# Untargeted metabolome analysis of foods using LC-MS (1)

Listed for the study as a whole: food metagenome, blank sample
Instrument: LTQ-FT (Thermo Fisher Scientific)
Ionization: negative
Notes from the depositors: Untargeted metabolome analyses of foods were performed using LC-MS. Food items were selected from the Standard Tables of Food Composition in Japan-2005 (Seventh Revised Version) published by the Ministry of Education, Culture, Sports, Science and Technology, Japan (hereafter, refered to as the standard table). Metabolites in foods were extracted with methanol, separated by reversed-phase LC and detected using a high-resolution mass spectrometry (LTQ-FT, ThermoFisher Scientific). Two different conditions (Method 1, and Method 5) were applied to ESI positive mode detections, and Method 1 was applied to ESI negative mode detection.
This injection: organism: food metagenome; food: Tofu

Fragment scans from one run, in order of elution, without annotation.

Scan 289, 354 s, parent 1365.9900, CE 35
# M/Z;Rel. Int. %
1105.813;100

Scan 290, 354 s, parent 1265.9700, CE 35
# M/Z;Rel. Int. %
1105.790;100
1005.858;67
1242.005;23
1219.313;20
1106.415;14
906.202;12
804.213;6

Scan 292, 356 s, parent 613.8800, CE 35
# M/Z;Rel. Int. %
567.647;100
189.071;99
590.161;85
569.553;82
590.946;55
271.036;42
467.903;38
483.938;35
525.994;33
543.109;30

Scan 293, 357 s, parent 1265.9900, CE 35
# M/Z;Rel. Int. %
1105.962;100
1005.965;5

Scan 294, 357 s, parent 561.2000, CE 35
# M/Z;Rel. Int. %
488.107;100
543.660;53
542.570;50
497.896;33
514.221;27
415.932;25
515.726;20
228.192;18
471.166;18
514.984;15

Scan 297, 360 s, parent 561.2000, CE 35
# M/Z;Rel. Int. %
552.512;100
470.462;66
517.855;63
515.787;55
471.167;37
503.678;27
537.896;23
421.421;21
542.689;20
538.726;20

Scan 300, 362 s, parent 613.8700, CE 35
# M/Z;Rel. Int. %
592.350;100
567.888;66
599.134;46
569.693;43
595.910;28
561.043;24
545.617;23
540.430;17
571.737;14
525.396;13

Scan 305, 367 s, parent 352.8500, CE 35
# M/Z;Rel. Int. %
262.901;100
308.980;11
264.875;10
218.917;7
190.981;6
307.158;5

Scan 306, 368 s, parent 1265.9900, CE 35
# M/Z;Rel. Int. %
1106.040;100
1005.813;32

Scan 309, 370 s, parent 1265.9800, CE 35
# M/Z;Rel. Int. %
1105.991;100
1183.759;28
1177.730;11
1101.437;5

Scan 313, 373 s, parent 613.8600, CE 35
# M/Z;Rel. Int. %
567.770;100
591.250;53
523.821;51
577.244;43
595.720;41
468.027;39
604.503;36
605.221;32
590.297;31
570.437;28

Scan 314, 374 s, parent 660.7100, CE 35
# M/Z;Rel. Int. %
352.879;100
570.674;87
614.990;86
616.152;74
572.795;64
642.691;64
637.375;54
625.189;42
526.951;26
218.974;25

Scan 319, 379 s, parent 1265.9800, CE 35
# M/Z;Rel. Int. %
1106.068;100
1005.842;47
905.889;26
1119.214;14
1238.997;10

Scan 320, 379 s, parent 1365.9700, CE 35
# M/Z;Rel. Int. %
1005.807;100
1346.035;72

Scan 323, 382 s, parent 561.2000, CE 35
# M/Z;Rel. Int. %
517.136;100
537.051;43
515.035;37
473.480;36
517.790;34
414.912;30
472.850;27
512.144;24
538.817;22
515.806;21

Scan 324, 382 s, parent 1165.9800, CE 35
# M/Z;Rel. Int. %
1006.110;100
1060.174;21
1145.946;11

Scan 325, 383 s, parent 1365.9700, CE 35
# M/Z;Rel. Int. %
1206.158;100

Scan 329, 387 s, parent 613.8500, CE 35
# M/Z;Rel. Int. %
567.701;100
578.369;66
523.707;36
525.994;32
571.102;22
599.285;19
544.847;13
605.100;8

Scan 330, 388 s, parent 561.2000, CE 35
# M/Z;Rel. Int. %
538.325;100
542.760;51
497.078;45
470.954;36
473.787;35
517.573;25
257.147;24
414.945;21
515.782;21
523.148;16

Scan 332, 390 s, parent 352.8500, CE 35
# M/Z;Rel. Int. %
262.864;100
308.963;9
264.927;7
218.943;7

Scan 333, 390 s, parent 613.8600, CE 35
# M/Z;Rel. Int. %
590.969;100
604.483;97
567.273;62
467.913;49
569.664;47
560.417;37
524.844;30
591.935;26
466.401;25
552.038;25

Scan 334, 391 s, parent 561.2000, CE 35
# M/Z;Rel. Int. %
522.846;100
505.832;89
515.005;78
538.707;74
537.932;73
552.114;62
543.961;62
514.235;47
473.988;47
542.886;35

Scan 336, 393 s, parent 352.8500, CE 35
# M/Z;Rel. Int. %
262.884;100
308.919;15
264.981;11
190.776;11
334.884;5
306.984;4

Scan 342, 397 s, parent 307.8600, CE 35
# M/Z;Rel. Int. %
263.847;100
289.981;9
219.812;7
261.037;7

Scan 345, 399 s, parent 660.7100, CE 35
# M/Z;Rel. Int. %
352.881;100
616.094;28
262.902;17
635.036;14
611.068;12
614.643;11
586.512;8
571.793;8
265.000;6
570.686;4

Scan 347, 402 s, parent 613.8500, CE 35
# M/Z;Rel. Int. %
567.892;100
595.236;63
590.448;42
387.700;30
467.530;18
565.001;17
581.856;15
589.307;12
484.264;12
525.972;9

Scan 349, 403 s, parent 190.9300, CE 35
# M/Z;Rel. Int. %
146.883;100

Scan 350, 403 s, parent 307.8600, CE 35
# M/Z;Rel. Int. %
263.876;100
289.782;7
217.973;5

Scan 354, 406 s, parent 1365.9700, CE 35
# M/Z;Rel. Int. %
1206.046;100
1345.836;66

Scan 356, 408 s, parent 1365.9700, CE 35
# M/Z;Rel. Int. %
1206.035;100
1006.071;37
1204.165;29

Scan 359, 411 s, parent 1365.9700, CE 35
# M/Z;Rel. Int. %
1297.337;100

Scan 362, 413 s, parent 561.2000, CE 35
# M/Z;Rel. Int. %
538.130;100
551.690;55
470.965;36
516.975;28
515.714;21
542.312;16
469.500;12
538.809;11
425.314;10
300.944;9

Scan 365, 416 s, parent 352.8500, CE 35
# M/Z;Rel. Int. %
262.868;100
264.933;18
308.796;16
218.922;9
190.977;8
307.209;5

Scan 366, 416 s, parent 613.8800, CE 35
# M/Z;Rel. Int. %
523.771;100
568.034;88
595.869;48
525.727;39
191.014;37
591.044;32
547.843;28
605.482;24
558.365;24
565.701;23

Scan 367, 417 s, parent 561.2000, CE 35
# M/Z;Rel. Int. %
514.865;100
516.872;89
542.474;79
538.540;76
516.021;63
473.054;62
544.111;42
498.676;38
201.067;31
551.794;30

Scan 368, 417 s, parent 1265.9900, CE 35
# M/Z;Rel. Int. %
1105.708;100
906.198;39
579.672;23
1219.553;9

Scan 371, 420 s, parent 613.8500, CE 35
# M/Z;Rel. Int. %
507.397;100
525.879;80
414.335;46
604.509;46
605.582;43
590.994;38
595.196;30
523.810;25
568.607;25
549.931;22

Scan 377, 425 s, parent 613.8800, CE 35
# M/Z;Rel. Int. %
569.348;100
595.481;78
591.209;75
566.840;65
564.357;64
523.847;62
567.843;49
577.765;40
538.987;34
582.034;33

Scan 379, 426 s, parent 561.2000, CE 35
# M/Z;Rel. Int. %
537.909;100
473.088;82
515.749;49
542.708;41
538.966;32
514.749;32
547.251;21
552.463;15
532.920;14
516.892;12

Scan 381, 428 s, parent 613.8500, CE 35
# M/Z;Rel. Int. %
525.825;100
595.527;79
591.036;63
592.153;50
539.787;45
577.614;42
568.763;39
481.999;39
567.896;29
604.323;25

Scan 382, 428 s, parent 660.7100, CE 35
# M/Z;Rel. Int. %
352.967;100
638.191;29
608.243;27
572.887;23
570.847;18
602.557;15
615.301;15
404.889;15
265.087;14
642.644;11

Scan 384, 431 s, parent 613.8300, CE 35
# M/Z;Rel. Int. %
596.249;100
604.414;90
568.309;85
590.637;68
581.378;41
569.636;15
523.638;13
343.359;13
467.759;10
560.487;10

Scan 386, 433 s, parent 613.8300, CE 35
# M/Z;Rel. Int. %
567.663;100
587.857;61
525.853;58
546.392;53
585.776;52
577.537;47
590.262;45
569.659;33
538.104;31
582.197;28

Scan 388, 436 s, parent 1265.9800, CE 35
# M/Z;Rel. Int. %
1106.099;100
1006.202;31
1250.311;10
1246.806;8

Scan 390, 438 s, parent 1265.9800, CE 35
# M/Z;Rel. Int. %
1105.965;100
1006.014;19
708.309;16

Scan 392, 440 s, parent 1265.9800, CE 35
# M/Z;Rel. Int. %
1106.013;100
1005.977;35
1245.660;7

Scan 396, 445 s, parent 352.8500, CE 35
# M/Z;Rel. Int. %
262.947;100
264.856;25
309.036;20
334.775;15
218.964;14
190.954;8
317.987;7
307.137;4

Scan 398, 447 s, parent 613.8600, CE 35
# M/Z;Rel. Int. %
567.925;100
582.214;69
450.294;63
591.154;59
469.371;51
604.331;27
569.534;26
595.155;22
542.784;18
605.136;13

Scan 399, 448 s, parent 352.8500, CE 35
# M/Z;Rel. Int. %
262.902;100
308.940;16
264.934;11
190.890;6
219.080;5

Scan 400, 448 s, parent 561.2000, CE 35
# M/Z;Rel. Int. %
514.846;100
543.837;77
540.710;76
530.861;74
472.724;73
542.832;56
551.876;47
515.888;44
475.296;34
509.701;29

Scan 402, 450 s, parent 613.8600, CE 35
# M/Z;Rel. Int. %
567.807;100
556.686;62
487.991;42
604.234;26
590.180;23
523.976;19
543.005;17
529.285;14
598.652;9
260.213;9

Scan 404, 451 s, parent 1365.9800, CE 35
# M/Z;Rel. Int. %
1205.723;100
1275.271;61
1277.224;60

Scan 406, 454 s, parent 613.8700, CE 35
# M/Z;Rel. Int. %
567.809;100
598.612;91
591.452;67
605.366;55
525.711;47
604.418;44
523.662;36
596.996;29
590.320;23
571.231;22

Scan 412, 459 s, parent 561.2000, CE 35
# M/Z;Rel. Int. %
537.743;100
542.830;68
490.792;61
497.479;45
514.959;39
517.076;34
472.893;28
475.717;25
517.713;24
487.318;14

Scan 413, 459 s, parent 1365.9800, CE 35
# M/Z;Rel. Int. %
1106.236;100
1206.040;81
1341.655;29
1091.217;23
883.182;14

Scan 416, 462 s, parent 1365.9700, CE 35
# M/Z;Rel. Int. %
1206.143;100

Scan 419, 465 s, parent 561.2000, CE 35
# M/Z;Rel. Int. %
542.795;100
515.181;85
509.615;57
552.769;23
429.052;22
477.177;21
473.223;19
517.074;16
544.015;13
524.771;10

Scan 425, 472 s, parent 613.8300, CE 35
# M/Z;Rel. Int. %
591.104;100
448.866;47
595.763;32
451.209;21
569.156;20
471.719;14
467.810;13
583.909;10
525.787;10
545.478;9

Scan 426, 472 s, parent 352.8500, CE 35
# M/Z;Rel. Int. %
262.920;100
308.913;19
218.773;13
306.810;6
191.008;6

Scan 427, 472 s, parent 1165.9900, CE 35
# M/Z;Rel. Int. %
1006.128;100
1094.575;21

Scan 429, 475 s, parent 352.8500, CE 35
# M/Z;Rel. Int. %
262.904;100
308.956;15
265.075;10
335.007;8
190.812;5
330.233;4

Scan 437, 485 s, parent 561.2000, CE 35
# M/Z;Rel. Int. %
537.813;100
514.843;56
552.941;21
490.005;19
427.201;16
516.490;14
471.769;8
517.788;7
531.872;7
494.451;6

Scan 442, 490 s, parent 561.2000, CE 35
# M/Z;Rel. Int. %
542.615;100
514.205;58
543.829;53
499.736;35
533.267;25
527.160;24
518.861;21
191.073;18
515.947;17
473.867;14

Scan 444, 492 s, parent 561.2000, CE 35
# M/Z;Rel. Int. %
516.077;100
472.843;73
542.643;57
552.198;52
516.940;44
547.346;38
537.840;30
470.719;18
486.970;17
544.104;11

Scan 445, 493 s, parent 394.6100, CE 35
# M/Z;Rel. Int. %
377.004;100
348.705;61
232.752;38
298.266;22
375.880;20
170.975;19
242.027;17
350.054;14
351.082;12
305.894;10

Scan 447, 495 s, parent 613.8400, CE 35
# M/Z;Rel. Int. %
546.225;100
569.122;60
567.117;57
525.838;42
595.543;32
590.925;27
343.998;27
590.278;23
577.292;20
581.971;18

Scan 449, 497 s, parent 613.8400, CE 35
# M/Z;Rel. Int. %
604.491;100
605.213;83
547.198;55
596.248;54
568.405;52
590.408;44
591.468;42
533.100;42
598.031;33
599.549;33

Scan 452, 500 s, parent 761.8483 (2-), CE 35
# M/Z;Rel. Int. %
720.096;100
736.099;51
498.438;19
743.970;18
914.458;14
880.671;13
941.569;11
593.608;11
729.124;11
715.725;9

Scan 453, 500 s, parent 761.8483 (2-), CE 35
# M/Z;Rel. Int. %
728.958;100
745.049;73
735.900;55
631.697;31
752.900;31
716.066;26
693.497;25
720.693;24
656.055;24
719.908;23

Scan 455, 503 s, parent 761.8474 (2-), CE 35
# M/Z;Rel. Int. %
729.383;100
745.076;94
720.094;85
959.458;31
607.927;31
941.289;27
960.457;24
711.426;23
736.532;23
694.703;19

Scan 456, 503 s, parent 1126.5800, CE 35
# M/Z;Rel. Int. %
1108.576;100
1109.613;32
1011.824;15
910.589;8
736.510;6
927.627;5
994.609;5
421.949;4

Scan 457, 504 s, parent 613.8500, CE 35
# M/Z;Rel. Int. %
604.156;100
590.492;65
582.204;58
574.880;45
595.877;43
567.906;35
569.417;28
570.909;17
523.651;14
552.961;13

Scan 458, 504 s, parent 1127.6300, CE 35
# M/Z;Rel. Int. %
1108.951;100
1109.709;79
1110.708;58
1092.563;19
428.428;18
1011.508;17
826.380;17
440.446;13
569.867;12
994.843;10

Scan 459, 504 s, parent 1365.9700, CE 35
# M/Z;Rel. Int. %
1205.822;100

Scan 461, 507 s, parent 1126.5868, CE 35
# M/Z;Rel. Int. %
1108.600;100
1109.623;51
1011.531;17
1090.839;15
927.518;10
1091.942;10
994.370;6
865.553;6
679.458;5

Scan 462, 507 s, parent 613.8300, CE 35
# M/Z;Rel. Int. %
567.894;100
590.441;100
462.067;74
571.634;73
604.259;72
582.154;72
585.428;54
596.704;41
468.158;36
595.679;36

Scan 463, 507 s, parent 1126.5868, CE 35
# M/Z;Rel. Int. %
1109.612;100
1108.592;73
1110.503;46
1011.735;27
1092.676;17
1091.636;16
1090.556;15
994.778;13
927.588;13
679.415;12

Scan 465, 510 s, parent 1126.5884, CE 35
# M/Z;Rel. Int. %
1108.596;100
1109.532;50
1011.588;41
1091.758;7
1064.694;6
812.455;6
410.194;6
994.705;5
962.651;5
1021.703;5

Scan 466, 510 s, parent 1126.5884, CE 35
# M/Z;Rel. Int. %
1108.601;100
1109.581;84
1110.588;26
1011.582;26
1092.706;24
928.532;20
1012.413;20
1090.325;13
1091.500;12
994.225;11

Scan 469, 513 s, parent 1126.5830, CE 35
# M/Z;Rel. Int. %
1109.634;100
1108.664;57
1110.708;42
1091.635;27
1012.532;14
702.307;13
980.751;10
1011.400;10
994.594;9
1090.264;9

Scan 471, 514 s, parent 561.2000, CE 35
# M/Z;Rel. Int. %
498.905;100
537.725;100
525.079;83
543.732;83
515.872;79
542.783;71
514.692;55
424.016;46
552.254;43
415.886;40

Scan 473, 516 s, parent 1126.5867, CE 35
# M/Z;Rel. Int. %
1109.595;100
1108.723;82
1110.708;36
1092.116;17
927.503;10
1012.553;9
554.893;9
679.554;9
1011.505;8
995.134;7

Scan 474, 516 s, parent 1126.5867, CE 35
# M/Z;Rel. Int. %
1109.673;100
1110.682;76
1111.664;32
1012.690;13
841.502;13
1092.499;10
827.510;10
927.439;10
934.782;9
1093.656;7

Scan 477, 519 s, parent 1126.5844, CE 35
# M/Z;Rel. Int. %
1109.478;100
1110.588;81
1091.568;32
1012.463;29
1111.691;24
1013.563;16
1092.521;12
428.490;8
813.622;7
401.381;7

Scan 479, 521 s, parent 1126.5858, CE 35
# M/Z;Rel. Int. %
1109.596;100
1108.583;91
1110.633;41
1011.759;21
1012.696;13
927.454;7
1092.559;6
428.188;6
994.537;5
411.056;5

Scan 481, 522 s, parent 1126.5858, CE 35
# M/Z;Rel. Int. %
1109.717;100
1110.690;45
1111.634;31
1092.483;12
827.798;6
809.508;6
995.473;5
1012.761;5

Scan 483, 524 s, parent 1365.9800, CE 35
# M/Z;Rel. Int. %
1345.931;100
498.336;25

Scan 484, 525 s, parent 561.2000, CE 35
# M/Z;Rel. Int. %
542.416;100
516.574;72
544.003;46
534.417;26
515.060;25
498.935;18
503.917;13
543.038;11
473.982;8

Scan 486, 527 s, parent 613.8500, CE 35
# M/Z;Rel. Int. %
595.762;100
595.001;95
542.086;52
417.335;50
568.297;40
604.447;40
596.378;36
599.455;29
525.910;25
551.587;18

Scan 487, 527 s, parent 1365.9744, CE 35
# M/Z;Rel. Int. %
1305.314;100

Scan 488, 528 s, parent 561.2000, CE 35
# M/Z;Rel. Int. %
516.737;100
514.741;94
415.484;85
515.883;79
532.819;73
470.693;70
539.404;50
533.707;40
543.949;33
542.645;25

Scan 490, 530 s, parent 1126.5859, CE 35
# M/Z;Rel. Int. %
1108.521;100
1109.625;50
1011.660;19
927.547;14
1091.614;12
1064.836;12
428.220;6
795.695;5
679.673;5
569.565;5

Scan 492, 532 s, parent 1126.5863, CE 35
# M/Z;Rel. Int. %
1108.640;100
1109.598;38
1011.627;17
1091.587;6
979.680;5

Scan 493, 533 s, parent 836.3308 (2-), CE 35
# M/Z;Rel. Int. %
818.563;100
810.533;80
751.500;41
803.590;30
793.869;18
793.160;18
801.468;17
813.452;13
789.840;12
759.198;12

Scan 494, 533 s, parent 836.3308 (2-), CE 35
# M/Z;Rel. Int. %
819.204;100
795.094;83
810.749;69
818.326;54
804.356;31
793.676;28
801.553;26
785.774;26
751.349;23
811.485;22

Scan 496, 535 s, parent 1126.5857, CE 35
# M/Z;Rel. Int. %
1108.532;100
1109.632;67
1011.674;22
1091.659;12
1105.798;10
440.427;8
1090.525;7
410.175;7
569.664;7
851.688;6

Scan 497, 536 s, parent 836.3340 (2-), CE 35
# M/Z;Rel. Int. %
818.689;100
811.355;82
785.418;68
810.283;62
742.969;56
794.459;54
795.125;43
789.991;41
819.532;40
751.659;32

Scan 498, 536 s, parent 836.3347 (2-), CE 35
# M/Z;Rel. Int. %
810.516;100
819.030;97
818.314;87
675.129;44
794.529;36
776.708;29
798.993;20
785.957;19
801.627;18
795.690;15

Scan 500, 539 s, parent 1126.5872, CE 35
# M/Z;Rel. Int. %
1109.642;100
1108.567;90
1012.564;50
1092.483;42
1091.534;30
679.535;27
1110.632;24
809.591;21
910.615;21
892.646;20

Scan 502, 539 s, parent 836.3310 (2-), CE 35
# M/Z;Rel. Int. %
818.426;100
810.436;81
821.373;41
801.604;37
793.486;34
794.459;27
751.299;21
785.374;19
767.495;19
714.347;17

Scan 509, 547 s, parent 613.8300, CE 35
# M/Z;Rel. Int. %
499.106;100
500.183;85
567.639;58
401.883;54
586.127;30
570.595;23
590.350;19
596.316;17
523.839;14
539.030;12

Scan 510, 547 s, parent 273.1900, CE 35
# M/Z;Rel. Int. %
158.908;100
228.945;35
114.889;5

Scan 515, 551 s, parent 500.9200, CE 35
# M/Z;Rel. Int. %
386.961;100
273.006;44
386.298;11
385.099;5

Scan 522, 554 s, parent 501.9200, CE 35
# M/Z;Rel. Int. %
386.949;100
273.032;50
387.946;37
274.016;13

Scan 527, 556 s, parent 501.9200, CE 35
# M/Z;Rel. Int. %
386.955;100
388.043;52
272.986;48
274.046;15

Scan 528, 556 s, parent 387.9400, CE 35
# M/Z;Rel. Int. %
273.000;100
273.953;31

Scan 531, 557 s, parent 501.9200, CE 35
# M/Z;Rel. Int. %
386.933;100
272.983;51
387.997;47
274.080;15

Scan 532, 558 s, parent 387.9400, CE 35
# M/Z;Rel. Int. %
272.979;100
273.956;25

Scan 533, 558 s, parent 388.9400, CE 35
# M/Z;Rel. Int. %
274.032;100
273.067;94
274.976;91

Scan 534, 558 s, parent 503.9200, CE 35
# M/Z;Rel. Int. %
388.945;100
390.026;38
274.998;33
273.051;31
388.015;28
386.998;24
274.023;19
276.004;7

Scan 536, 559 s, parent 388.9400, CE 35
# M/Z;Rel. Int. %
274.934;100
273.986;89
272.999;82

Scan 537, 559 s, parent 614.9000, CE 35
# M/Z;Rel. Int. %
500.835;100
387.011;15
272.992;6

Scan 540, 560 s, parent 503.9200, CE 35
# M/Z;Rel. Int. %
388.950;100
275.004;33
390.012;31
273.020;28
388.011;28
386.973;25
274.017;17
276.128;5

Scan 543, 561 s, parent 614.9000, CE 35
# M/Z;Rel. Int. %
500.832;100
387.051;16
273.062;8

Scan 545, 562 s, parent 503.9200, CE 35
# M/Z;Rel. Int. %
388.924;100
389.924;35
275.001;34
273.011;31
387.987;26
386.982;26
274.064;16
276.041;5

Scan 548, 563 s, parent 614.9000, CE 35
# M/Z;Rel. Int. %
500.842;100
387.002;16
273.025;7

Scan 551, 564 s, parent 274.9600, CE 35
# M/Z;Rel. Int. %
158.934;100
160.909;68
159.932;47
230.902;33
229.981;21
114.998;5

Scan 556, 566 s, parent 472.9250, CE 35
# M/Z;Rel. Int. %
427.063;100
